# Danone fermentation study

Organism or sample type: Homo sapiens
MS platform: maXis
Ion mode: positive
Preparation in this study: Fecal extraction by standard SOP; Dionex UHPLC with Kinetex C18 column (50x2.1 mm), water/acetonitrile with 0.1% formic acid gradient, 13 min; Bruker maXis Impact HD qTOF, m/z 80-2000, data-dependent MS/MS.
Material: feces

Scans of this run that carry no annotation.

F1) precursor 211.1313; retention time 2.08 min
mass <- c(149.059, 105.033, 211.134, 188.048, 169.120, 135.080, 99.041, 150.065, 152.067, 151.106, 161.048, 193.115, 193.148, 179.961, 153.089, 191.085, 194.121, 77.038)
y <- c(100, 24, 11, 10, 9, 9, 9, 7, 6, 6, 5, 5, 5, 5, 5, 4, 4, 4)

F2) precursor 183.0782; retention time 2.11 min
mass <- c(183.078, 161.065, 139.052, 163.029, 145.017, 148.057, 126.045, 181.037, 160.056, 159.973, 100.990, 137.059, 161.014, 165.092, 140.053, 119.001)
y <- c(100, 17, 3, 3, 3, 2, 2, 1, 1, 1, 1, 1, 1, 1, 1, 1)

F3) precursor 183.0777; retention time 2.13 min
mass <- c(183.078, 161.064, 139.052, 126.044, 148.057, 163.028, 145.018, 181.034, 141.958, 152.060)
y <- c(100, 15, 5, 3, 3, 2, 2, 1, 1, 1)

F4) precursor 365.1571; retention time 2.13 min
mass <- c(363.162, 365.156, 305.157, 207.055)
y <- c(100, 64, 18, 3)

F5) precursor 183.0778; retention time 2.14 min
mass <- c(183.079, 161.064, 139.053, 148.057, 126.044, 181.038, 145.016, 97.967, 163.028, 123.080, 159.967, 160.058, 100.989)
y <- c(100, 22, 6, 5, 4, 2, 2, 2, 1, 1, 1, 1, 1)

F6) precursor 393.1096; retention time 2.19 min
mass <- c(393.110, 335.103, 391.204, 251.080, 207.056, 265.099, 221.074, 291.107, 195.051, 196.096, 216.125, 177.043, 266.097, 163.019, 205.104, 375.206, 224.050, 319.129)
y <- c(100, 18, 6, 6, 5, 5, 4, 4, 4, 3, 3, 3, 3, 3, 3, 3, 3, 3)

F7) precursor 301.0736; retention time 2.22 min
mass <- c(301.071, 299.200, 237.151, 228.097, 267.124, 143.123, 241.114, 214.079, 243.053, 282.140, 299.163, 219.141, 198.085, 197.124, 241.068, 262.083, 215.028, 257.130)
y <- c(100, 11, 9, 9, 8, 8, 7, 7, 7, 7, 6, 6, 6, 6, 6, 6, 5, 5)

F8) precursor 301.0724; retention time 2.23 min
mass <- c(301.071, 283.108, 299.144, 299.189, 193.049, 261.079, 299.104, 267.127, 221.121, 143.083, 203.141, 116.071, 133.048, 125.028, 247.135, 273.152, 277.142, 150.063)
y <- c(100, 17, 17, 15, 12, 11, 11, 11, 11, 10, 10, 8, 8, 8, 8, 8, 8, 7)

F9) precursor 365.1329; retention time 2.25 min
mass <- c(365.138, 363.162, 305.160, 363.214, 217.151, 222.099, 216.089, 346.165, 243.086)
y <- c(100, 90, 11, 5, 4, 3, 3, 3, 3)

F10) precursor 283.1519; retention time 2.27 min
mass <- c(283.150, 172.060, 265.134, 281.134, 123.046, 254.177, 146.104, 229.119, 181.156, 226.121, 213.043, 241.120, 268.116, 184.098, 239.133, 259.149, 205.120, 207.064)
y <- c(100, 28, 19, 10, 9, 7, 4, 4, 4, 4, 4, 4, 4, 4, 4, 4, 4, 4)

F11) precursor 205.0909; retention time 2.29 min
mass <- c(205.091, 183.077, 161.064, 163.026, 145.016, 139.052, 189.044, 181.037, 148.059, 174.073, 135.051)
y <- c(100, 14, 10, 3, 3, 2, 2, 2, 1, 1, 1)

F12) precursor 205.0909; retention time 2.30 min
mass <- c(205.091, 183.078, 161.065, 163.028, 139.051, 189.045, 181.038, 145.018, 148.057, 119.005)
y <- c(100, 17, 9, 4, 4, 2, 2, 1, 1, 1)

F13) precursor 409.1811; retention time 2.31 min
mass <- c(409.183, 407.187, 349.189, 365.145, 278.160, 205.087, 233.067, 207.058, 251.079, 277.090, 251.140, 120.065, 145.017, 128.060, 168.107, 109.066, 355.417, 393.188)
y <- c(100, 12, 2, 2, 2, 2, 2, 1, 1, 1, 1, 1, 1, 1, 1, 1, 1, 1)

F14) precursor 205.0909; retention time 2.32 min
mass <- c(205.091, 183.078, 161.065, 163.027, 189.042, 139.051, 148.057, 145.018, 126.043, 181.034, 146.020, 190.045, 161.033, 119.001)
y <- c(100, 15, 13, 4, 3, 3, 2, 2, 1, 1, 1, 1, 1, 1)

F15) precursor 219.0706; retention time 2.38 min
mass <- c(219.069, 190.068, 161.063, 168.048, 155.049, 215.022, 177.058, 175.072, 181.061, 135.054, 123.064, 146.041, 163.022, 139.053, 140.028, 143.037, 182.888, 154.033)
y <- c(100, 46, 27, 25, 20, 17, 15, 11, 11, 10, 10, 10, 10, 9, 9, 9, 9, 8)

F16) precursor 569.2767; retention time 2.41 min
mass <- c(569.276, 437.237, 338.105, 337.110, 491.289, 438.237, 490.287, 245.136, 567.254, 134.094, 283.148, 315.145, 254.141, 439.245, 567.209, 209.114, 567.310, 490.363)
y <- c(100, 21, 8, 6, 4, 4, 4, 4, 4, 3, 3, 3, 3, 3, 3, 3, 3, 2)

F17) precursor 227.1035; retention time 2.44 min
mass <- c(227.104, 205.090, 161.064, 183.078, 207.054, 163.027, 181.037, 139.052, 189.044, 145.019, 225.067, 126.043, 174.072, 152.063, 148.057, 135.048, 196.087, 191.109)
y <- c(100, 15, 10, 9, 9, 5, 3, 3, 3, 2, 2, 2, 1, 1, 1, 1, 1, 1)

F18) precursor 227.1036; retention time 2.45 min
mass <- c(227.104, 205.091, 161.064, 183.077, 207.053, 163.028, 145.017, 181.037, 189.044, 174.073, 139.053, 225.063, 121.101, 191.107, 206.095, 196.088, 209.116, 181.124)
y <- c(100, 15, 9, 8, 7, 4, 3, 3, 2, 2, 2, 1, 1, 1, 1, 1, 1, 1)

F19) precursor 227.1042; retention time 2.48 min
mass <- c(227.104, 205.091, 183.078, 161.065, 207.055, 163.027, 189.044, 145.016, 139.051, 181.039, 167.104, 225.064, 121.099, 89.058, 191.106, 99.044, 209.152, 126.044)
y <- c(100, 12, 8, 7, 7, 4, 3, 2, 2, 2, 2, 1, 1, 1, 1, 1, 1, 1)

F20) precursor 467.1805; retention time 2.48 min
mass <- c(465.194, 467.182, 407.188)
y <- c(100, 22, 14)

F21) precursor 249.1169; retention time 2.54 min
mass <- c(249.117, 227.105, 205.091, 183.078, 161.065, 207.053, 163.027, 189.044, 233.069, 145.017, 181.037, 228.108, 174.071, 139.051, 225.067, 196.085, 234.074, 89.059)
y <- c(100, 18, 7, 6, 6, 5, 5, 4, 3, 2, 2, 2, 2, 2, 1, 1, 1, 1)

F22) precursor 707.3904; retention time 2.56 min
mass <- c(249.117, 478.253, 250.119, 478.755, 227.104)
y <- c(100, 11, 6, 5, 4)

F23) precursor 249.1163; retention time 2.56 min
mass <- c(249.117, 227.104, 161.064, 205.092, 207.054, 183.078, 233.070, 163.028, 189.044, 145.018, 196.084, 139.051, 174.070, 181.037, 225.064, 228.110, 89.060, 234.077)
y <- c(100, 16, 6, 6, 5, 5, 4, 4, 3, 3, 2, 2, 2, 1, 1, 1, 1, 1)

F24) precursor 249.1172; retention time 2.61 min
mass <- c(249.117, 227.103, 207.053, 205.091, 161.064, 183.079, 233.069, 163.027, 189.043, 181.038, 174.072, 139.052, 228.107, 145.018, 218.093, 196.085, 225.065, 148.056)
y <- c(100, 16, 6, 6, 5, 5, 5, 5, 2, 2, 2, 1, 1, 1, 1, 1, 1, 1)

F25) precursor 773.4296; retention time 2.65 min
mass <- c(271.130, 522.280, 272.132, 522.783, 249.117)
y <- c(100, 10, 7, 6, 4)

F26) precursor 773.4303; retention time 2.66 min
mass <- c(271.130, 522.281, 272.133, 522.780, 249.116)
y <- c(100, 11, 7, 5, 4)

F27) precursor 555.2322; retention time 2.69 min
mass <- c(553.247, 555.232, 495.241, 437.238, 271.129, 207.056)
y <- c(100, 55, 11, 5, 4, 4)

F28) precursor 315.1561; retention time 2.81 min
mass <- c(315.157, 149.059, 293.143, 207.054, 251.079, 277.094, 233.071, 271.130, 218.099, 189.044, 196.086, 163.026, 240.113, 161.065, 145.017, 181.039, 174.073, 183.079)
y <- c(100, 10, 8, 6, 5, 4, 4, 2, 2, 2, 2, 2, 2, 2, 2, 1, 1, 1)

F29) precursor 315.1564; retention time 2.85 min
mass <- c(315.157, 149.060, 293.142, 207.054, 251.080, 233.071, 277.097, 163.027, 89.060, 240.114, 189.044, 161.064, 218.100, 271.132, 105.032, 196.086, 133.086, 249.117)
y <- c(100, 18, 7, 6, 5, 4, 3, 3, 3, 3, 2, 2, 2, 2, 2, 2, 2, 2)

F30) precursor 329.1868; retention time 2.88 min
mass <- c(89.060, 133.085, 144.077, 166.090, 177.111, 188.103, 329.182, 221.138, 210.115, 283.175, 134.089, 90.063, 107.070, 122.065, 232.129, 178.117)
y <- c(100, 65, 54, 51, 28, 28, 11, 10, 10, 6, 6, 5, 5, 4, 4, 4)

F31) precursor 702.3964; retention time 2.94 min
mass <- c(702.396, 359.182, 359.684)
y <- c(100, 1, 1)

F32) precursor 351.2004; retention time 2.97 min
mass <- c(89.059, 133.085, 144.077, 166.090, 177.111, 188.103, 210.116, 221.139, 351.199, 90.063, 134.090, 283.178, 124.081, 80.054, 232.128, 102.068, 107.069, 175.095)
y <- c(100, 73, 50, 45, 32, 26, 16, 10, 7, 7, 6, 6, 6, 6, 5, 5, 5, 5)

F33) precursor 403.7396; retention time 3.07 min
mass <- c(89.060, 133.085, 395.227, 166.090, 177.112, 188.104, 144.077, 210.117, 232.130, 384.235, 221.139, 395.728, 254.143, 384.739, 381.201, 276.158, 251.080, 199.126)
y <- c(100, 81, 60, 45, 40, 38, 33, 28, 21, 18, 17, 16, 14, 12, 10, 8, 8, 8)

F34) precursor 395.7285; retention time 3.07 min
mass <- c(89.060, 133.085, 166.090, 144.077, 188.103, 177.112, 210.116, 134.090, 221.137, 90.062, 232.129, 178.115, 254.143, 175.095, 199.125, 155.098, 87.044, 283.178)
y <- c(100, 56, 50, 42, 35, 34, 15, 9, 8, 8, 8, 6, 4, 4, 4, 4, 3, 3)

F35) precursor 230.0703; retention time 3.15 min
mass <- c(230.069, 105.033, 150.063, 149.060, 215.022, 197.011, 179.001, 106.035, 163.027, 212.098, 225.063, 207.050, 181.041, 160.993, 151.068, 77.038, 145.016)
y <- c(100, 56, 41, 37, 35, 25, 21, 13, 10, 9, 9, 8, 6, 5, 5, 4, 3)

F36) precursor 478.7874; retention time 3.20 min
mass <- c(297.148, 279.135, 267.122, 133.085, 459.283, 89.059, 476.308, 477.251, 447.234, 447.736, 267.161, 251.107, 177.113, 298.152, 213.093, 237.091, 460.283, 477.217)
y <- c(100, 42, 38, 35, 35, 34, 30, 19, 17, 14, 14, 13, 13, 13, 12, 12, 11, 11)

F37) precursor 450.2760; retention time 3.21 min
mass <- c(89.060, 133.085, 177.112, 155.098, 124.081, 199.126, 221.139, 102.068, 146.093, 80.054, 243.151, 166.089, 168.108, 439.255, 87.043, 164.106, 90.063, 276.158)
y <- c(100, 92, 57, 34, 23, 19, 17, 16, 12, 11, 8, 7, 7, 7, 6, 6, 6, 5)

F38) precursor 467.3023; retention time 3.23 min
mass <- c(89.060, 133.085, 177.112, 188.103, 450.279, 458.788, 461.272, 243.151, 166.089, 232.127, 210.120, 254.144, 221.136, 344.172, 459.296, 144.073, 199.123, 102.069)
y <- c(100, 98, 63, 39, 37, 35, 35, 30, 28, 27, 27, 25, 23, 20, 19, 17, 17, 11)

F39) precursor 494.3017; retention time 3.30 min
mass <- c(133.086, 89.060, 177.112, 474.358, 102.068, 155.100, 124.080, 199.127, 221.138, 475.361, 87.043, 243.152, 492.274, 166.088, 491.269, 483.283, 232.138, 265.163)
y <- c(100, 93, 73, 53, 27, 24, 21, 20, 15, 15, 13, 11, 10, 9, 9, 8, 8, 7)

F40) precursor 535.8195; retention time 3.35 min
mass <- c(527.307, 133.085, 535.817, 89.060, 210.117, 177.112, 254.141, 527.801, 524.826, 221.135, 528.304, 166.087, 188.106, 276.160, 533.331, 516.286, 533.257, 243.155)
y <- c(100, 83, 57, 46, 42, 41, 35, 33, 32, 31, 24, 23, 21, 21, 18, 18, 18, 16)

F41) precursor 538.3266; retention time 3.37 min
mass <- c(133.086, 89.061, 177.112, 199.122, 536.313, 535.304, 221.140, 146.094, 155.101, 243.152, 265.163, 124.081, 102.067, 166.090, 87.046, 233.075, 435.221, 131.070)
y <- c(100, 65, 52, 20, 19, 16, 15, 14, 14, 13, 13, 11, 10, 9, 8, 7, 7, 7)

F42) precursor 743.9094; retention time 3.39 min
mass <- c(743.909, 740.919, 741.428, 740.400, 732.415, 732.918, 133.085, 437.235, 741.926, 89.059, 349.187, 733.422, 525.291, 481.269, 569.313, 177.112, 87.045, 742.400)
y <- c(100, 55, 51, 43, 35, 32, 23, 16, 15, 15, 12, 10, 9, 8, 8, 8, 7, 7)

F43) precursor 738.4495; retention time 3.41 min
mass <- c(732.417, 133.085, 89.059, 729.936, 732.919, 738.444, 481.266, 730.434, 177.107, 730.949, 437.238, 721.432, 305.155, 87.046, 375.196, 155.071, 393.215, 349.181)
y <- c(100, 95, 94, 90, 69, 49, 45, 41, 40, 35, 34, 32, 32, 27, 25, 24, 23, 22)

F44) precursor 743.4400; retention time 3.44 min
mass <- c(133.086, 740.925, 741.439, 740.393, 89.059, 732.414, 177.108, 741.403, 741.925, 346.260, 283.170, 437.246, 732.923, 221.137, 87.042, 155.067, 265.156, 407.192)
y <- c(100, 74, 53, 50, 47, 40, 28, 25, 23, 23, 17, 16, 15, 14, 13, 13, 12, 12)

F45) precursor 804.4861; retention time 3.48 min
mass <- c(133.084, 804.489, 798.460, 89.061, 525.287, 437.246, 481.260, 798.959, 796.976, 177.110, 796.486, 795.965, 393.210, 482.279, 189.039, 183.108, 207.067, 437.205)
y <- c(100, 85, 74, 62, 42, 31, 30, 30, 30, 26, 26, 21, 18, 17, 14, 13, 12, 11)

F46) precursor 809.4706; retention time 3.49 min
mass <- c(806.960, 807.465, 806.441, 133.086, 798.460, 89.058, 177.115, 798.960, 221.138, 243.117, 261.131, 437.240, 481.260, 375.199, 349.177, 799.474, 331.173, 137.064)
y <- c(100, 94, 80, 61, 49, 38, 32, 32, 23, 21, 20, 20, 19, 19, 18, 18, 17, 16)

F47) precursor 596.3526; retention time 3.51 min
mass <- c(344.171, 593.332, 345.178, 343.165, 594.336, 470.266, 596.350, 285.159, 468.251, 469.255, 346.182, 271.142, 471.268, 211.123, 166.085, 225.139, 286.163, 212.128)
y <- c(100, 94, 63, 56, 45, 38, 28, 21, 17, 13, 13, 7, 7, 6, 5, 5, 4, 4)

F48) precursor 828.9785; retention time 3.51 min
mass <- c(828.977, 827.001, 826.501, 133.083, 820.461, 89.060, 817.999, 180.101, 818.479, 177.113, 820.982, 437.229, 525.288, 178.118, 615.238, 613.340, 303.166, 265.166)
y <- c(100, 52, 50, 39, 33, 32, 27, 24, 22, 20, 15, 14, 14, 12, 12, 12, 11, 11)

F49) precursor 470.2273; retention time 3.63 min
mass <- c(345.146, 470.231, 346.145, 468.303, 467.316, 467.253, 213.101, 133.085, 285.111, 337.107, 180.101, 199.127, 166.086, 327.141, 467.219, 347.173, 191.084, 166.046)
y <- c(100, 36, 25, 19, 18, 16, 13, 12, 11, 10, 10, 10, 9, 9, 8, 8, 8, 8)

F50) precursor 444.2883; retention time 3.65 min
mass <- c(142.026, 428.315, 430.334, 233.078, 429.320, 444.290, 156.104, 143.028, 273.220)
y <- c(100, 53, 19, 16, 15, 9, 4, 4, 3)

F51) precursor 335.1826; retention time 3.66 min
mass <- c(335.180, 150.065, 149.061, 333.174, 125.103, 95.087, 105.029, 133.102, 237.195, 193.127, 193.823, 97.104, 177.004, 333.136, 126.097, 186.164, 123.116, 185.086)
y <- c(100, 21, 10, 10, 4, 3, 3, 3, 3, 3, 3, 3, 3, 3, 3, 3, 3, 2)

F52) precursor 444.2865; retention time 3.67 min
mass <- c(428.316, 142.025, 429.319, 128.071, 444.288, 430.329, 233.076, 428.232, 271.203, 161.129)
y <- c(100, 19, 17, 7, 6, 6, 5, 4, 3, 3)

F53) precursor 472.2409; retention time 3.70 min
mass <- c(472.243, 287.139, 347.159, 288.142, 412.231, 214.110, 329.139, 469.222, 227.116, 421.261, 330.132, 187.109, 457.226, 345.154, 180.101, 348.159, 133.087, 470.285)
y <- c(100, 33, 18, 11, 10, 8, 8, 8, 8, 8, 7, 7, 7, 7, 7, 6, 6, 6)

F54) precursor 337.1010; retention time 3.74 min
mass <- c(337.105, 335.180, 167.066, 223.136, 319.159, 83.086, 155.091, 221.072, 135.078, 318.248, 199.147, 237.055, 335.281, 165.060, 147.120, 320.222, 191.163, 235.106)
y <- c(100, 17, 3, 1, 1, 1, 1, 1, 1, 1, 1, 1, 1, 1, 1, 1, 1, 1)

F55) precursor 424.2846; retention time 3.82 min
mass <- c(424.282, 422.149, 406.276, 405.261, 422.259, 168.136, 421.147, 149.095, 387.256, 185.129, 245.158, 360.261, 147.123, 209.136, 407.277, 279.158, 378.268, 308.207)
y <- c(100, 20, 9, 7, 6, 5, 5, 5, 5, 4, 4, 4, 3, 3, 3, 3, 3, 3)

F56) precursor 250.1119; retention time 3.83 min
mass <- c(250.111, 182.048, 134.049, 194.049, 165.021, 167.025, 183.053)
y <- c(100, 98, 12, 9, 7, 5, 4)

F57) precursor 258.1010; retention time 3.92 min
mass <- c(258.101, 163.077, 164.078, 215.024, 105.032, 197.010, 239.126, 238.082, 240.132, 117.091, 209.075, 191.056, 142.095, 106.037, 234.047, 115.055, 204.086, 165.077)
y <- c(100, 60, 56, 31, 17, 16, 11, 7, 7, 7, 6, 5, 5, 5, 4, 4, 4, 4)

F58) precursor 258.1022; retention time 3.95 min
mass <- c(258.102, 163.076, 164.079, 215.023, 105.034, 197.014, 197.084, 178.999, 165.084, 240.125, 106.036, 160.993, 206.086, 173.051, 239.128, 209.065, 151.027, 255.053)
y <- c(100, 64, 48, 42, 29, 29, 25, 20, 17, 14, 13, 11, 9, 9, 7, 7, 6, 6)

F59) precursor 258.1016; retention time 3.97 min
mass <- c(258.101, 215.022, 197.013, 163.074, 105.033, 164.078, 197.082, 179.001, 206.088, 117.091, 240.127, 106.037, 209.066, 191.057, 118.095, 160.993, 216.028, 241.134)
y <- c(100, 62, 40, 39, 37, 35, 22, 21, 19, 18, 12, 11, 7, 7, 7, 6, 5, 5)

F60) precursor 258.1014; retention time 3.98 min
mass <- c(258.101, 215.023, 197.012, 163.075, 197.082, 164.080, 105.032, 179.001, 206.089, 117.091, 216.026, 239.130, 145.071, 160.990, 198.014, 209.067, 240.125, 106.037)
y <- c(100, 55, 32, 31, 30, 28, 23, 22, 12, 10, 7, 6, 6, 6, 5, 5, 5, 4)

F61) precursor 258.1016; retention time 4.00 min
mass <- c(258.102, 215.023, 163.077, 164.078, 197.085, 105.033, 197.013, 179.002, 191.058, 209.070, 118.095, 99.079, 206.082, 216.030, 160.990, 241.134, 184.003, 240.132)
y <- c(100, 45, 43, 39, 29, 22, 20, 17, 10, 8, 7, 7, 7, 7, 6, 6, 5, 5)

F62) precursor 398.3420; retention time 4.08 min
mass <- c(398.342, 396.327)
y <- c(100, 11)

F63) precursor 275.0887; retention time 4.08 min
mass <- c(275.088, 105.071, 186.071, 250.136, 149.132, 177.163, 86.096, 258.145, 125.064, 147.074, 111.118, 165.133, 166.131, 85.099, 135.125, 164.117, 201.129, 117.069)
y <- c(100, 11, 10, 8, 7, 7, 7, 7, 6, 6, 6, 6, 6, 5, 5, 5, 5, 5)

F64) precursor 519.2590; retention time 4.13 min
mass <- c(145.107, 517.323, 503.313, 517.274, 201.165, 261.105, 388.287, 441.228, 133.086, 363.189, 143.109, 132.067, 189.123, 183.117, 517.174, 211.147, 147.113, 325.252)
y <- c(100, 98, 98, 78, 65, 61, 60, 59, 58, 53, 52, 52, 48, 47, 47, 46, 45, 45)

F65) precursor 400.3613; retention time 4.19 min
mass <- c(400.358, 398.341, 398.275)
y <- c(100, 73, 4)

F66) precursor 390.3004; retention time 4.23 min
mass <- c(390.299, 353.254, 355.260, 149.097, 388.283, 157.103, 371.245, 325.254, 119.084, 190.119, 253.194, 356.265, 143.106, 165.132, 327.276, 244.140, 311.251, 373.155)
y <- c(100, 22, 22, 20, 20, 19, 19, 19, 17, 16, 16, 16, 15, 15, 15, 14, 14, 14)

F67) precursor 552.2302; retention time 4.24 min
mass <- c(529.215, 550.341, 413.236, 511.201, 530.223, 547.224, 431.245, 395.224, 449.250, 549.290, 493.196, 184.077, 357.280, 414.243, 549.346, 135.116, 153.089, 396.229)
y <- c(100, 40, 35, 27, 27, 20, 19, 18, 17, 15, 14, 11, 11, 11, 8, 8, 8, 8)

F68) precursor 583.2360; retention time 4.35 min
mass <- c(583.240, 581.363, 580.322, 463.189, 523.211, 563.377, 524.221, 403.176, 143.090, 201.125, 153.089, 567.286, 343.163, 207.107, 581.287, 133.066, 159.083, 483.400)
y <- c(100, 29, 15, 9, 8, 7, 6, 6, 5, 5, 5, 5, 5, 4, 4, 4, 4, 4)

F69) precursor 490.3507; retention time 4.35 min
mass <- c(490.356, 430.332, 488.332, 428.317, 383.287, 161.136, 412.329, 249.154, 431.336, 255.214, 271.206, 227.127, 255.097, 273.234, 178.122, 157.098, 244.171, 471.253)
y <- c(100, 72, 48, 22, 21, 20, 16, 16, 16, 15, 15, 15, 15, 14, 13, 13, 13, 13)

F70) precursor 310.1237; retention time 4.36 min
mass <- c(166.956, 116.016, 100.023, 118.031, 310.124, 223.018, 198.000, 184.966, 254.059, 279.083, 139.050, 308.186, 211.171, 291.195, 119.027, 149.061, 155.111, 189.122)
y <- c(100, 45, 38, 38, 26, 23, 18, 18, 15, 9, 6, 6, 5, 5, 5, 5, 5, 4)

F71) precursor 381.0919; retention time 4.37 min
mass <- c(381.095, 233.077, 379.238, 280.173, 177.098, 365.291, 145.104, 301.207, 205.167, 225.164, 95.083, 379.170, 224.149, 370.162, 285.158, 379.296, 83.086, 201.173)
y <- c(100, 47, 32, 18, 16, 16, 15, 14, 14, 14, 14, 14, 13, 13, 12, 12, 11, 11)

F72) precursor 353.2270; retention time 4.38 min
mass <- c(353.230, 351.212, 335.229, 297.184, 297.163, 171.110, 213.123, 82.048, 307.188, 149.054, 282.057, 136.928, 115.079, 227.109, 179.032, 183.028, 124.045, 139.111)
y <- c(100, 42, 11, 8, 7, 7, 7, 7, 6, 6, 6, 6, 6, 6, 6, 6, 5, 5)

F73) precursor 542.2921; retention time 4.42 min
mass <- c(162.113, 542.288, 233.077, 355.269, 540.322, 483.213, 540.359, 142.029, 503.337, 167.106, 162.091, 163.116, 523.371, 539.330, 440.317, 487.327, 313.211, 211.132)
y <- c(100, 33, 12, 12, 10, 10, 9, 9, 9, 8, 8, 8, 8, 7, 7, 7, 7, 6)

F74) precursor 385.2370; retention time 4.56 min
mass <- c(385.232, 349.215, 149.097, 97.065, 195.115, 131.085, 197.140, 213.128, 326.140, 175.113, 294.679, 135.083, 194.131, 199.147, 215.021, 181.121, 203.139, 170.110)
y <- c(100, 21, 16, 13, 11, 10, 10, 9, 9, 9, 9, 9, 9, 9, 9, 8, 8, 8)
